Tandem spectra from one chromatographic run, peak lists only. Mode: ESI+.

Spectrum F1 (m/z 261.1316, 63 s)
84.0812|5,91.0545|8,107.0849|6,109.0661|10,121.1007|7,123.0782|6,127.0073|8,130.0714|5,135.0751|7,139.0069|7,181.0153|6,203.1044|6,221.0814|5,261.1296|100

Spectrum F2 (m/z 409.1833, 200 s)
84.0440|4,84.0807|6,129.0982|9,136.0753|5,182.0920|5,223.0929|4,225.0439|4,237.1071|5,239.1232|4,243.0579|6,245.0746|5,347.1925|4,349.1835|42,407.1879|100,409.1843|65

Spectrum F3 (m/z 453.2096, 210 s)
84.0440|3,97.0634|4,120.0788|4,129.1005|5,159.0909|3,189.0920|3,195.1072|3,209.0788|4,239.1269|3,241.0768|4,251.1252|4,265.1055|3,267.1221|10,268.1309|3,295.1252|4,323.1453|4,393.2122|36,394.2211|6,395.1404|4,451.2161|100,453.2122|84

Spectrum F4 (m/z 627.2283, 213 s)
265.1440|2,309.1397|3,311.1836|2,323.1492|5,324.1022|3,381.1881|3,453.1125|2,507.2749|5,527.2866|3,542.0107|3,624.0322|25,625.0472|4,627.2277|100

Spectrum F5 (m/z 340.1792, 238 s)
95.0849|21,111.0432|49,121.1007|19,137.0658|21,137.0959|28,149.0090|18,153.0470|20,159.1224|24,164.0704|24,183.0628|48,189.0415|44,207.0507|21,209.0783|100,213.0867|22,251.1631|20,255.1212|20,311.1101|27,321.1202|23,337.6746|21

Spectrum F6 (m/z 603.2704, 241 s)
123.0431|7,197.0802|4,209.0786|5,211.0926|3,223.0910|4,227.0596|27,245.0703|50,246.0741|5,255.1182|3,263.0817|67,264.0814|4,281.0945|6,283.1173|4,295.1641|3,329.1572|6,341.1612|3,345.1518|4,357.1564|4,413.1864|4,415.1656|100,416.1742|17,433.1767|5

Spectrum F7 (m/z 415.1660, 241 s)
123.0414|10,153.0222|9,179.0649|5,179.1039|12,189.0404|5,197.0792|5,207.1004|7,209.0482|19,209.0774|19,223.0960|7,225.0210|6,227.0601|70,228.0645|7,245.0718|100,246.0719|12,255.1194|8,263.0819|56,264.0843|8,267.1223|12,283.1141|9,325.1647|5,415.1665|5

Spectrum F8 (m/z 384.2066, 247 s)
89.0608|12,98.9767|12,123.0435|13,123.0818|18,139.0060|10,157.0188|11,163.1109|11,170.0583|9,183.0596|15,187.1258|10,191.0023|14,193.0855|13,197.0801|16,211.0928|15,223.0940|14,229.0783|12,237.1095|16,255.1157|13,319.0809|9,360.1822|9,382.1906|9,384.2064|100

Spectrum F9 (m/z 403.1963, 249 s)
105.0338|11,105.0701|5,109.0663|5,123.0403|10,137.0636|4,137.0932|9,149.0595|7,160.9934|5,169.0856|8,179.0688|9,181.0829|5,197.0114|11,197.0464|5,197.0773|7,213.0392|5,225.0728|6,233.0788|100,234.0827|5,235.0871|5,255.1209|11,267.0556|14,329.1635|5

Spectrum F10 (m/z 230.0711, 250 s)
77.0390|11,95.0515|5,100.9924|4,105.0342|100,106.0376|11,117.0033|4,145.0180|4,147.9831|4,149.0605|58,150.0631|8,160.9919|54,161.9956|3,163.0289|4,165.9938|4,179.0019|44,180.0063|4,181.0394|2,184.0040|3,197.0130|46,198.0164|3,215.0242|33,216.0267|3

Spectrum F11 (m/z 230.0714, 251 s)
77.0386|8,105.0344|100,106.0373|6,107.0876|4,109.1019|4,111.0839|3,116.9982|7,147.9833|5,149.0602|65,150.0667|5,160.9927|31,179.0018|25,197.0126|28,215.0261|18

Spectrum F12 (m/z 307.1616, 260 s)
92.0505|22,108.0452|42,127.0509|5,141.0542|7,154.0619|12,155.0696|8,156.0125|31,156.0779|100,173.0599|11,218.0242|7,230.0805|5,245.1046|9

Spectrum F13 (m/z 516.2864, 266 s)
109.1021|3,137.0571|8,139.0768|4,140.0687|3,157.0173|6,180.1024|4,181.0856|8,195.1032|4,197.0815|6,209.0809|4,221.1196|3,223.0954|3,233.0778|4,235.1300|3,249.1100|3,251.1272|5,253.1447|4,267.1248|5,297.1313|5,307.1504|3,343.1808|3,516.2871|100

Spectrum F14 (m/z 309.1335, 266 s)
65.0402|2,81.0703|2,92.0503|12,99.0556|2,108.0454|39,123.0823|5,126.0653|2,127.0515|3,141.0535|5,154.0639|12,155.0691|6,156.0120|38,156.0782|100,157.0172|3,173.0567|7,193.0847|2,218.0245|8,230.0780|5,237.1143|3,245.1053|12,251.1277|5,307.1542|4

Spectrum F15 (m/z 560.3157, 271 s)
110.0691|5,123.0426|13,157.0182|5,180.1010|5,181.0881|8,182.0885|5,183.0684|6,195.1013|6,197.0808|11,209.0783|11,211.0934|6,223.0971|5,233.0827|7,255.1211|10,267.1231|10,271.0894|7,281.1383|6,323.1439|7,329.1595|9,339.1783|12,558.2979|6,560.3141|100

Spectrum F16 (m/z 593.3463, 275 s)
89.0605|10,133.0870|8,166.0868|9,177.1136|9,180.1031|8,181.0852|7,209.0778|7,267.1248|7,283.1158|5,327.1789|7,335.1475|6,343.1705|51,344.1755|35,345.1855|70,346.1880|15,349.1683|6,468.2538|82,469.2585|30,470.2669|48,471.2691|13,591.3243|27,593.3419|100

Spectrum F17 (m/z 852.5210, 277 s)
123.0415|2,137.0603|2,141.0915|2,223.0934|2,225.0691|2,255.1210|2,267.1208|2,285.0676|2,369.1889|2,373.1223|1,403.1953|3,417.2072|2,459.2223|2,461.2438|1,475.2155|2,477.2334|3,479.1942|2,483.2156|2,527.2479|2,531.1525|2,849.4802|1,852.5222|100

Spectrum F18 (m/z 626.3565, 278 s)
123.0445|5,179.0692|3,197.0804|4,209.0813|5,267.1218|4,311.1483|3,323.1504|4,344.1783|4,377.1742|5,385.1829|3,394.9773|3,468.2549|8,469.2644|3,477.9905|3,478.9971|5,541.0128|11,593.3395|10,594.3386|6,622.0276|5,623.0372|100,624.0390|25,626.3539|23

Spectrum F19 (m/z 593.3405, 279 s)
343.1696|71,344.1768|100,345.1804|22,346.1839|3,466.2384|2,468.2547|17,469.2614|17,470.2675|8,591.3268|6,593.3401|27

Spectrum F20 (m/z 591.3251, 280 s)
126.0927|2,166.0883|4,180.1037|2,343.1695|12,344.1773|17,345.1854|61,346.1887|5,468.2553|2,469.2618|3,470.2712|100,471.2741|10

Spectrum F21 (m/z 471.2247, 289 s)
123.0421|12,123.0794|6,137.0565|8,157.0180|8,179.0702|6,180.1034|11,181.0860|6,193.0857|6,197.0786|6,209.0781|17,211.0918|6,237.1121|8,255.1220|8,267.1182|7,281.1344|9,283.1116|9,285.1290|5,297.1448|6,311.1467|6,345.1465|100,346.1512|18,471.2218|5

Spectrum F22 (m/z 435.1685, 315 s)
97.0660|6,99.0447|7,121.1024|6,123.0439|15,123.0822|7,137.1005|7,157.0180|14,161.1338|5,166.0611|5,171.0363|6,175.0336|8,175.1150|7,197.0817|10,209.0826|6,223.0976|7,235.1349|9,249.1159|6,277.1029|6,375.2256|7,377.1588|7,433.2644|5,435.1677|100

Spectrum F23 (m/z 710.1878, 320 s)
80.0556|12,89.0614|49,97.0669|16,102.0686|23,113.0624|9,123.0414|13,123.0830|11,124.0828|19,133.0885|100,137.0609|9,146.0998|13,177.1131|39,181.0871|11,197.0810|12,209.0850|10,221.1399|9,223.1000|9,267.1252|11,271.1169|11,345.1582|9,425.2179|9,707.4000|9

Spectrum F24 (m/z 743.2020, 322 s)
73.0300|24,87.0459|18,89.0615|42,102.0697|38,123.0424|17,124.0833|15,133.0869|100,137.0603|13,144.0791|24,146.0952|15,155.1000|16,166.0920|16,177.1148|68,181.0891|11,188.1057|16,197.0814|10,209.0814|12,210.1201|11,223.0986|11,255.1249|11,267.1239|13,741.3900|11

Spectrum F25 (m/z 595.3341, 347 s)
124.0721|4,180.0972|100,181.1009|11,303.1632|32,304.1660|6,305.1783|3,345.1731|4,470.2518|7,471.2578|3

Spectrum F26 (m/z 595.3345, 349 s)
124.0728|4,180.0974|100,181.1005|12,303.1626|30,304.1651|5,305.1782|3,345.1739|4,470.2557|6

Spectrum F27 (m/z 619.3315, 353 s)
123.0387|9,148.0697|11,181.0792|7,202.0787|49,289.9370|9,315.1609|100,316.1645|22,327.1605|33,328.1640|7,329.1440|7,331.9478|12,393.9624|19,413.9657|23,415.9655|13,455.9781|18,457.9777|6,475.9810|22,477.9781|39,539.9937|99,540.9949|9,558.0048|35,619.3330|28

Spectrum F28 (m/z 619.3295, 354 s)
123.0374|7,137.0543|4,197.0715|6,202.0788|7,289.9368|4,290.9185|6,315.1598|12,331.9465|8,351.9537|5,353.9473|6,373.9552|5,393.9622|20,413.9686|9,415.9611|13,455.9775|19,457.9754|6,475.9819|22,477.9788|36,539.9936|100,540.9941|9,558.0046|28,619.3331|4

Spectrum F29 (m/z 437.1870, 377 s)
121.0607|10,123.0376|16,123.0788|15,137.0543|11,139.0726|8,157.0148|18,175.0222|10,177.0817|8,179.0601|9,209.0733|10,223.0882|8,237.1062|15,239.0828|8,251.0831|9,253.1047|8,267.1129|11,277.1351|8,279.1868|8,435.2234|10,435.2643|10,435.3027|8,437.1845|100

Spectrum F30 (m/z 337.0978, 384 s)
123.0789|17,133.0982|10,139.0037|6,175.0272|7,179.0640|7,179.1028|9,181.0792|7,189.0439|8,193.0788|7,205.0812|9,205.1167|9,209.0734|12,221.1063|7,249.1004|8,249.1383|9,277.1310|14,279.1550|10,289.1359|7,335.1367|11,335.1738|13,335.2066|9,337.0991|100

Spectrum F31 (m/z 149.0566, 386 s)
77.0374|32,95.0476|17,105.0319|100,106.0350|10,149.0565|20

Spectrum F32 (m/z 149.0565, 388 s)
77.0374|36,78.0402|3,81.0333|2,95.0480|17,105.0318|100,106.0372|3,149.0570|14

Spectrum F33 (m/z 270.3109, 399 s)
95.0831|1,102.1252|4,107.0829|2,109.0631|1,109.0974|1,111.0420|1,111.0802|2,119.0816|2,123.0780|3,133.1001|1,137.0944|2,139.0044|2,151.0723|2,153.0503|1,153.0908|1,157.0120|2,165.0927|1,181.0782|1,184.2034|3,186.2181|27,187.2225|7,270.3103|100

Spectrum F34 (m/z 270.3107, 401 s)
102.1262|3,109.0632|1,114.1252|1,121.0995|1,123.0783|2,124.0820|1,139.0050|1,165.0887|1,184.2030|4,186.2181|33,187.0308|1,187.2224|3,270.3107|100

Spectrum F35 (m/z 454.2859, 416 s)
121.0602|12,123.0402|30,123.0785|33,137.0545|18,155.0093|19,165.0870|13,179.1035|11,181.0806|17,193.0793|13,195.0986|19,197.0757|12,209.0744|22,235.1249|11,251.0847|11,251.1180|11,267.1177|28,271.1102|14,283.2821|11,313.2688|100,314.2727|30,325.1555|16,451.2297|13

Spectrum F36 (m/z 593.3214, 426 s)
97.0628|7,123.0399|13,137.0557|9,177.0866|5,179.0681|4,180.0989|35,181.0805|8,195.1021|4,197.0765|6,209.0756|6,221.1142|4,223.0914|5,237.1072|5,255.1167|6,295.1439|8,301.1514|100,302.1530|19,303.1617|4,311.1373|4,329.1490|5,591.2996|5,591.3981|8

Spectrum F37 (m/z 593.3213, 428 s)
99.0441|3,123.0402|6,123.0792|4,179.0633|5,180.0991|33,181.0826|5,181.0981|5,193.0792|7,195.0933|4,209.0749|3,211.0911|3,237.1057|6,251.1189|4,255.1111|4,295.1495|7,301.1503|100,302.1542|18,303.1585|5,323.1405|4,329.1544|4,365.1308|10,591.3993|10

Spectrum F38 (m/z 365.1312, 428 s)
95.0833|5,97.0638|4,107.0834|4,123.0412|5,123.0794|12,137.0978|5,149.0168|3,163.0699|4,165.0470|4,175.0275|4,179.0684|5,179.1031|5,181.0816|3,193.0803|4,209.0741|4,223.0917|4,237.1050|7,277.1738|3,303.1529|6,307.1491|4,363.1742|6,365.1322|100

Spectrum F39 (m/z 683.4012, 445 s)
97.0630|4,121.0612|4,123.0400|10,123.0786|4,133.0857|4,137.0566|5,165.0487|4,179.0649|5,181.0805|7,193.0799|4,197.0758|4,209.0761|7,211.0918|5,237.1071|6,251.0868|4,323.1446|5,329.1529|4,365.1885|4,369.1856|6,381.1818|5,681.3200|4,683.4000|100

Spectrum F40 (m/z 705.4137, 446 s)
97.0637|7,113.0596|5,123.0401|14,123.0788|5,181.0816|13,193.0831|5,197.0748|11,209.0751|13,211.0900|7,237.1075|11,255.1130|7,271.1116|8,329.1523|14,341.1547|7,343.1723|5,345.1469|5,369.1785|5,385.1774|6,387.1913|6,403.1881|6,703.3502|5,705.4137|100

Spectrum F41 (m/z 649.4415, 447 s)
97.0622|4,123.0403|12,123.0769|5,137.0560|10,177.0874|4,179.0649|4,181.0807|8,195.0959|4,197.0761|11,209.0732|4,211.0895|5,223.0896|4,235.1240|4,237.1073|8,251.1203|4,255.1156|7,269.1333|4,293.1266|4,329.1528|9,341.1545|4,647.3521|3,649.4421|100

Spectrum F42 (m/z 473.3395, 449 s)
105.0705|2,121.0618|3,123.0407|6,123.0787|5,123.1148|3,137.0954|3,165.0510|3,165.0885|2,179.1037|4,181.0819|4,183.0582|3,193.0803|3,197.0757|6,207.0982|2,209.0772|7,223.0923|6,237.1082|3,253.1039|3,255.1206|4,267.1181|5,269.1330|2,473.3393|100

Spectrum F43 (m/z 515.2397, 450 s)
95.0494|29,97.0638|30,123.0394|100,137.0557|52,177.0873|25,179.1017|32,181.0814|65,193.0820|38,195.0975|32,197.0761|32,207.0980|26,209.0759|45,211.0891|36,235.1273|30,237.1061|60,253.1040|28,253.1335|27,255.1169|64,267.1173|55,269.1306|34,285.1231|25,311.1423|39

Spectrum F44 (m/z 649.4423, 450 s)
97.0638|5,123.0409|10,123.0786|4,137.0554|5,139.0727|4,177.0853|5,179.0989|4,181.0810|7,191.0657|4,195.0955|5,197.0750|7,209.0782|5,211.0924|4,237.1069|7,255.1177|5,295.1517|5,329.1540|7,341.1547|6,351.1753|4,403.1873|5,647.3173|4,649.4427|100

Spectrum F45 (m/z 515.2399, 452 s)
123.0401|100,123.0783|57,137.0556|74,165.0527|42,179.1028|33,181.0825|96,183.0614|60,193.0811|54,195.0951|50,197.0751|81,209.0760|64,211.0931|29,223.0922|37,235.1260|43,237.1079|56,253.1383|34,255.1160|82,265.1011|29,267.1142|74,269.1335|36,271.1189|36,325.1221|40

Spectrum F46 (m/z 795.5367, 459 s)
123.0394|5,123.0789|3,137.0572|2,139.0716|1,177.0882|1,181.0819|2,193.0813|1,195.0984|2,197.0764|2,211.0920|2,253.1020|1,255.1171|2,265.1024|1,267.1200|2,269.1297|1,357.1461|2,369.1844|1,401.1783|1,403.1844|1,419.1882|1,793.4107|1,795.5375|100

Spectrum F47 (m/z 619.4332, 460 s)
123.0416|2,123.0789|1,209.0771|1,255.1166|1,287.9452|1,289.9427|1,297.1272|1,313.1599|1,323.1417|1,329.1577|1,331.9505|1,351.9556|1,393.9655|3,413.9706|2,415.9674|3,455.9852|3,475.9914|4,477.9868|7,540.0010|16,541.0053|1,558.0118|5,619.4330|100

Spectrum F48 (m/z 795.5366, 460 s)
97.0626|1,121.0615|1,123.0408|3,123.0787|1,137.0563|4,179.0669|2,179.1036|1,181.0815|2,193.0812|1,197.0746|2,209.0762|3,221.1145|1,223.0902|1,237.1093|2,251.1216|1,267.1144|1,307.1473|1,311.1460|1,441.1969|1,469.1993|1,793.3992|1,795.5370|100

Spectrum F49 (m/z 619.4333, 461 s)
123.0400|1,123.0793|1,125.9920|1,181.0813|1,197.0771|1,209.0754|1,223.0901|1,289.9389|1,329.1555|1,331.9495|2,341.1525|1,351.9565|1,393.9676|4,413.9700|2,415.9705|2,455.9847|2,475.9888|3,477.9838|7,540.0022|16,541.0040|2,558.0115|5,619.4335|100

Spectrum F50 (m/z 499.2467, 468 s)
123.0408|100,123.0790|41,137.0567|31,137.0952|25,177.0869|26,179.0648|39,179.1036|45,181.0820|78,193.0796|31,195.0967|30,209.0765|44,221.1112|27,223.0912|58,235.1294|34,237.1063|33,251.1233|34,253.1382|46,267.1205|41,295.1483|26,309.1644|28,496.3227|29,496.8258|39

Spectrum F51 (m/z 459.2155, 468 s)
97.0635|13,99.0424|15,113.0575|14,115.0741|9,121.0615|23,123.0412|40,123.0799|18,137.0565|14,165.0539|11,179.1026|17,181.0803|34,183.0608|14,193.0816|15,195.0973|9,197.0774|42,209.0756|15,211.0900|10,251.1209|8,253.1410|11,255.1177|45,269.1331|21,457.3085|100

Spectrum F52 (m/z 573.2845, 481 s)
97.0668|29,109.0996|34,111.0783|27,123.0402|100,137.0569|42,179.0693|42,181.0802|62,195.0979|45,197.0767|65,209.0766|42,235.1284|27,237.1060|50,255.1154|45,267.1168|43,269.1332|31,271.1113|26,295.1463|42,309.1330|24,311.1422|32,325.1562|26,329.1520|64,571.3066|24

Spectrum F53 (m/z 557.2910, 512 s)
121.0635|24,123.0412|100,123.0795|25,137.0565|35,181.0823|64,193.0822|23,195.0998|37,197.0746|26,235.1313|35,237.1075|42,253.1028|22,253.1399|24,255.1198|36,267.1195|34,283.1144|23,295.1162|22,295.1506|46,311.1469|37,313.1577|27,329.1565|37,555.2731|28,557.2942|30

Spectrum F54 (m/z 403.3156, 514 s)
95.0852|13,97.0633|15,99.0439|9,101.0588|8,109.0638|7,110.1059|6,123.0412|19,123.0806|15,125.0938|7,137.0577|16,139.0342|6,151.0764|7,169.0837|8,177.1301|7,179.1055|7,195.0996|13,197.0767|18,211.0911|10,255.1188|20,269.1334|7,401.2990|7,403.3174|100

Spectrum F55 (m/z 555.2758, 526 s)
123.0418|100,123.0786|23,137.0579|45,177.0896|20,181.0827|59,193.0812|32,195.0986|23,197.0770|34,209.0762|40,223.0930|36,235.1264|21,237.1075|35,251.0874|22,251.1218|25,267.1180|31,293.1719|22,295.1134|32,295.1517|48,309.1295|25,309.1638|25,323.1451|19,555.2695|25

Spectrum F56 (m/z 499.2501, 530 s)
123.0412|100,123.0797|41,137.0568|25,177.0885|18,179.0672|41,179.1010|31,181.0840|44,183.0608|19,193.0807|28,195.0974|27,197.0772|51,209.0799|28,223.0943|25,237.1091|36,239.0868|21,251.1248|34,253.1023|20,255.1194|31,267.1217|21,295.1473|17,497.2291|19,497.2719|21

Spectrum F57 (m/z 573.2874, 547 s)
97.0652|42,123.0419|100,137.0570|46,177.0896|26,179.0664|26,181.0826|83,183.0621|25,195.0994|41,197.0784|49,209.0759|26,211.0944|24,223.0947|30,237.1095|44,253.1401|26,255.1185|48,267.1188|25,283.1137|24,311.1500|32,327.1448|26,329.1566|72,571.3019|31,573.2808|26

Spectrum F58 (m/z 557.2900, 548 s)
123.0410|100,123.0805|35,137.0566|42,177.0890|26,179.0674|24,181.0824|76,193.0839|27,195.0990|35,197.0789|49,209.0788|49,223.0927|50,235.1318|27,237.1088|37,251.1242|24,253.1042|23,255.1181|26,267.1196|34,281.1352|24,295.1123|27,295.1499|30,309.1653|34,311.1492|28

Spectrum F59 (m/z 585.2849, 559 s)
123.0414|74,123.0791|32,137.0565|40,181.0830|43,193.0841|27,195.0970|22,197.0770|43,209.0773|71,223.0938|27,237.1098|47,255.1177|22,267.1194|32,279.1175|22,295.1497|28,299.1393|100,323.1473|41,325.1595|23,327.1441|25,329.1570|62,339.1433|31,341.1580|33,583.3002|23

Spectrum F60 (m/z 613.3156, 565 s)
123.0420|100,123.0800|33,137.0564|72,181.0828|51,183.0603|43,193.0812|40,195.0980|41,197.0784|56,209.0772|41,223.0618|45,223.0935|49,237.1100|58,253.1041|36,255.1190|54,267.1187|34,285.0090|47,295.1510|49,329.1569|76,339.1400|33,341.1558|62,355.0682|86,610.3403|35

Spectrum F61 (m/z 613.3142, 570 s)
123.0412|100,137.0579|44,179.1038|35,181.0826|75,193.0835|35,195.0992|37,197.0772|47,209.0769|68,223.0942|38,235.1301|31,237.1102|64,251.1226|29,255.1192|46,267.1185|31,295.1525|38,309.1289|34,311.1454|45,327.1383|31,329.1561|86,341.1560|54,369.1878|36,613.3190|31

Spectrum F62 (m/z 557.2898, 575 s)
97.0647|26,113.0590|24,123.0414|100,123.0807|30,137.0580|41,139.0749|26,179.1059|27,181.0826|65,193.0817|23,195.0984|30,197.0780|38,209.0780|53,211.0939|34,223.0948|38,237.1098|36,251.1253|29,255.1201|44,267.1204|32,295.1154|28,311.1416|26,329.1568|31,555.2731|24

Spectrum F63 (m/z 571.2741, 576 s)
123.0416|100,123.0804|31,137.0568|44,179.0671|43,179.1052|43,181.0822|78,193.0834|37,195.0974|53,197.0785|50,209.0766|51,211.0938|39,223.0940|42,235.1287|34,237.1087|57,251.1242|30,253.1053|40,255.1209|65,267.1181|33,295.1509|35,311.1473|37,329.1570|86,569.2948|36

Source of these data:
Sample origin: Homo sapiens
Acquired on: maXis
Sample: extract: 90% ethanol, resuspended in 50% methanol; method: C18 RP-UHPLC, positive ESI, Bruker maXis Impact HD; material: feces (swab extract)
Title: feeding study
